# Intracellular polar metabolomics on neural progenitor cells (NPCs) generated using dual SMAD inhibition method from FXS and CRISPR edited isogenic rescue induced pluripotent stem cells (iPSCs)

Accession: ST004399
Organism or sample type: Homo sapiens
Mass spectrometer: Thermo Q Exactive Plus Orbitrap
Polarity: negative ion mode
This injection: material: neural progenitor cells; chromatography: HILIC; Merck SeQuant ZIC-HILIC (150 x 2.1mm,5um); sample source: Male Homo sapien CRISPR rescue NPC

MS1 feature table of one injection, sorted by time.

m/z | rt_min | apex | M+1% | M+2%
268.050 | 9.02 | 1.8e5 | 7 | -
401.006 | 9.02 | 9.0e4 | - | -
157.013 | 9.04 | 8.0e5 | - | -
429.058 | 9.04 | 6.9e5 | 14 | 2
103.039 | 9.04 | 3.6e5 | - | -
251.004 | 9.04 | 1.3e5 | - | -
110.974 | 9.04 | 1.1e5 | - | -
346.056 | 9.04 | 1.0e5 | 10 | -
288.006 | 9.04 | 1.0e5 | - | -
91.039 | 9.04 | 9.6e4 | - | -
103.998 | 9.04 | 9.4e4 | - | -
328.981 | 9.04 | 8.7e4 | - | -
323.029 | 9.05 | 5.6e5 | 11 | -
487.100 | 9.05 | 4.1e5 | 17 | -
504.000 | 9.05 | 1.2e5 | 15 | -
80.964 | 9.07 | 6.5e5 | - | -
428.027 | 9.07 | 4.0e5 | - | -
313.044 | 9.07 | 2.1e5 | - | -
149.033 | 9.07 | 1.2e5 | - | -
192.017 | 9.07 | 1.1e5 | - | -
147.055 | 9.07 | 1.0e5 | - | -
260.023 | 9.07 | 9.8e4 | - | -
261.038 | 9.07 | 9.2e4 | - | -
232.010 | 9.07 | 8.3e4 | - | -
134.035 | 9.09 | 9.1e5 | - | -
121.040 | 9.09 | 8.9e5 | - | -
136.050 | 9.09 | 8.8e5 | - | -
171.067 | 9.09 | 8.0e5 | - | -
82.028 | 9.09 | 7.6e5 | - | -
130.040 | 9.09 | 7.6e5 | - | -
133.050 | 9.09 | 7.5e5 | - | -
159.067 | 9.09 | 6.2e5 | - | -
82.040 | 9.09 | 5.0e5 | - | -
150.066 | 9.09 | 4.9e5 | - | -
162.066 | 9.09 | 4.5e5 | - | -
207.014 | 9.09 | 4.0e5 | - | -
189.077 | 9.09 | 3.9e5 | - | -
172.062 | 9.09 | 3.9e5 | - | -
198.078 | 9.09 | 3.8e5 | - | -
173.082 | 9.09 | 3.1e5 | - | -
99.019 | 9.09 | 3.0e5 | - | -
173.046 | 9.09 | 2.9e5 | - | -
146.071 | 9.09 | 2.8e5 | - | -
190.073 | 9.09 | 2.7e5 | - | -
210.078 | 9.09 | 2.5e5 | - | -
201.078 | 9.09 | 2.4e5 | - | -
228.089 | 9.09 | 2.2e5 | - | -
225.089 | 9.09 | 2.2e5 | - | -
139.050 | 9.09 | 2.1e5 | - | -
108.055 | 9.09 | 2.0e5 | - | -
196.062 | 9.09 | 1.8e5 | - | -
123.019 | 9.09 | 1.8e5 | - | -
162.077 | 9.09 | 1.5e5 | - | -
138.030 | 9.09 | 1.5e5 | - | -
243.099 | 9.09 | 1.4e5 | 7 | -
89.013 | 9.09 | 1.3e5 | - | -
230.104 | 9.09 | 1.1e5 | - | -
239.105 | 9.09 | 1.0e5 | - | -
226.073 | 9.09 | 9.8e4 | - | -
96.044 | 9.09 | 9.8e4 | - | -
152.034 | 9.09 | 9.3e4 | - | -
242.104 | 9.09 | 8.7e4 | - | -
280.104 | 9.10 | 3.9e5 | 11 | -
684.052 | 9.10 | 3.0e5 | 21 | 11
345.023 | 9.10 | 1.9e5 | - | -
617.060 | 9.10 | 8.7e4 | - | -
118.040 | 9.12 | 9.4e5 | - | -
157.051 | 9.12 | 9.1e5 | - | -
120.056 | 9.12 | 6.7e5 | - | -
148.032 | 9.12 | 6.7e5 | - | -
105.045 | 9.12 | 6.6e5 | - | -
90.008 | 9.12 | 6.2e5 | - | -
175.062 | 9.12 | 5.0e5 | - | -
147.067 | 9.12 | 4.7e5 | - | -
144.056 | 9.12 | 2.6e5 | - | -
214.073 | 9.12 | 2.5e5 | - | -
133.040 | 9.12 | 2.4e5 | - | -
135.055 | 9.12 | 2.0e5 | - | -
188.057 | 9.12 | 1.9e5 | - | -
213.089 | 9.12 | 1.9e5 | - | -
113.034 | 9.12 | 1.8e5 | - | -
185.082 | 9.12 | 1.8e5 | - | -
200.056 | 9.12 | 1.7e5 | - | -
193.072 | 9.12 | 1.6e5 | - | -
189.003 | 9.12 | 1.5e5 | - | -
166.061 | 9.12 | 1.5e5 | - | -
493.027 | 9.12 | 8.7e4 | - | -
181.050 | 9.12 | 8.4e4 | - | -
179.034 | 9.12 | 8.1e4 | - | -
628.059 | 9.12 | 2.4e5 | - | -
494.047 | 9.12 | 9.2e4 | - | -
95.979 | 9.14 | 8.5e5 | - | -
174.946 | 9.14 | 8.1e5 | - | -
324.945 | 9.14 | 7.7e5 | - | -
228.957 | 9.14 | 6.9e5 | - | -
113.054 | 9.14 | 1.4e5 | - | -
135.970 | 9.14 | 1.3e5 | - | -
109.028 | 9.14 | 1.1e5 | - | -
340.974 | 9.14 | 1.1e5 | - | -
325.945 | 9.14 | 1.0e5 | - | -
196.001 | 9.14 | 1.0e5 | - | -
416.966 | 9.14 | 1.0e5 | - | -
322.045 | 9.14 | 9.2e4 | - | -
380.945 | 9.14 | 3.1e5 | 8 | -
258.038 | 9.14 | 2.4e5 | - | -
440.912 | 9.14 | 1.7e5 | 14 | -
402.974 | 9.14 | 1.4e5 | - | -
397.039 | 9.14 | 1.1e5 | - | -
75.007 | 9.16 | 9.0e5 | - | -
124.039 | 9.16 | 8.7e5 | - | -
80.964 | 9.16 | 6.2e5 | - | -
384.964 | 9.16 | 4.4e5 | 11 | -
184.061 | 9.16 | 3.2e5 | - | -
460.086 | 9.16 | 1.7e5 | 14 | -
419.068 | 9.16 | 1.4e5 | 12 | -
136.990 | 9.16 | 1.2e5 | - | -
247.967 | 9.16 | 1.1e5 | - | -
127.998 | 9.16 | 9.5e4 | - | -
126.018 | 9.16 | 8.2e4 | - | -
613.140 | 9.17 | 7.5e5 | 23 | 6
401.057 | 9.17 | 2.3e5 | 11 | -
71.012 | 9.19 | 6.6e5 | - | -
78.965 | 9.19 | 2.3e5 | - | -
476.075 | 9.19 | 2.0e5 | 16 | -
402.923 | 9.19 | 1.7e5 | - | -
383.047 | 9.19 | 1.3e5 | - | -
203.019 | 9.19 | 1.1e5 | - | -
409.043 | 9.19 | 1.0e5 | - | -
427.053 | 9.19 | 9.1e4 | - | -
315.013 | 9.19 | 8.6e4 | - | -
243.027 | 9.19 | 2.2e5 | 5 | -
92.024 | 9.21 | 8.8e5 | - | -
165.039 | 9.21 | 7.0e5 | - | -
133.050 | 9.21 | 6.9e5 | - | -
186.078 | 9.21 | 6.1e5 | - | -
93.008 | 9.21 | 5.8e5 | - | -
107.024 | 9.21 | 5.5e5 | - | -
108.019 | 9.21 | 5.2e5 | - | -
124.050 | 9.21 | 5.2e5 | - | -
110.035 | 9.21 | 5.1e5 | - | -
130.022 | 9.21 | 3.7e5 | - | -
74.992 | 9.21 | 3.7e5 | - | -
187.062 | 9.21 | 3.3e5 | - | -
97.039 | 9.21 | 2.3e5 | - | -
154.050 | 9.21 | 1.9e5 | - | -
148.062 | 9.21 | 1.4e5 | - | -
176.057 | 9.21 | 1.4e5 | - | -
165.066 | 9.21 | 1.4e5 | - | -
237.091 | 9.21 | 1.3e5 | 8 | -
135.067 | 9.21 | 1.2e5 | - | -
372.971 | 9.21 | 1.2e5 | 16 | -
240.089 | 9.21 | 1.1e5 | - | -
224.094 | 9.21 | 8.2e4 | - | -
227.068 | 9.21 | 8.2e4 | - | -
95.979 | 9.23 | 9.1e5 | - | -
173.008 | 9.23 | 7.3e5 | - | -
390.982 | 9.23 | 1.3e5 | 14 | -
122.975 | 9.23 | 1.2e5 | - | -
284.974 | 9.23 | 1.0e5 | - | -
100.984 | 9.23 | 8.4e4 | - | -
148.014 | 9.23 | 8.1e4 | - | -
406.903 | 9.24 | 8.8e4 | 21 | 14
96.976 | 9.26 | 6.5e5 | - | -
154.946 | 9.26 | 6.1e5 | - | -
166.050 | 9.26 | 2.6e5 | - | -
232.924 | 9.26 | 1.9e5 | - | -
442.963 | 9.26 | 1.8e5 | 21 | 11
173.957 | 9.26 | 1.7e5 | - | -
145.019 | 9.26 | 1.5e5 | - | -
174.954 | 9.26 | 1.5e5 | - | -
130.997 | 9.26 | 1.2e5 | - | -
112.011 | 9.26 | 1.1e5 | - | -
188.985 | 9.26 | 8.9e4 | - | -
123.901 | 9.28 | 1.0e5 | - | -
344.976 | 9.28 | 8.9e4 | - | -
140.071 | 9.28 | 8.1e4 | - | -
229.083 | 9.31 | 2.1e5 | - | -
171.040 | 9.31 | 1.4e5 | - | -
94.983 | 9.31 | 1.4e5 | - | -
185.111 | 9.31 | 9.1e4 | - | -
231.027 | 9.31 | 9.1e4 | - | -
195.050 | 9.33 | 1.0e5 | - | -
144.029 | 9.33 | 9.2e4 | - | -
323.078 | 9.33 | 9.1e4 | - | -
347.040 | 9.33 | 9.5e4 | 11 | -
217.989 | 9.35 | 7.8e5 | - | -
295.967 | 9.35 | 4.2e5 | - | -
233.078 | 9.35 | 1.5e5 | - | -
101.027 | 9.35 | 1.2e5 | - | -
111.055 | 9.35 | 1.0e5 | - | -
139.039 | 9.35 | 1.0e5 | - | -
355.933 | 9.35 | 1.0e5 | - | -
118.003 | 9.35 | 9.4e4 | - | -
101.019 | 9.35 | 8.6e4 | - | -
340.998 | 9.36 | 3.0e5 | 6 | -
303.013 | 9.36 | 1.7e5 | - | -
83.024 | 9.38 | 8.4e5 | - | -
91.029 | 9.38 | 6.6e5 | - | -
122.035 | 9.38 | 5.1e5 | - | -
133.051 | 9.38 | 5.1e5 | - | -
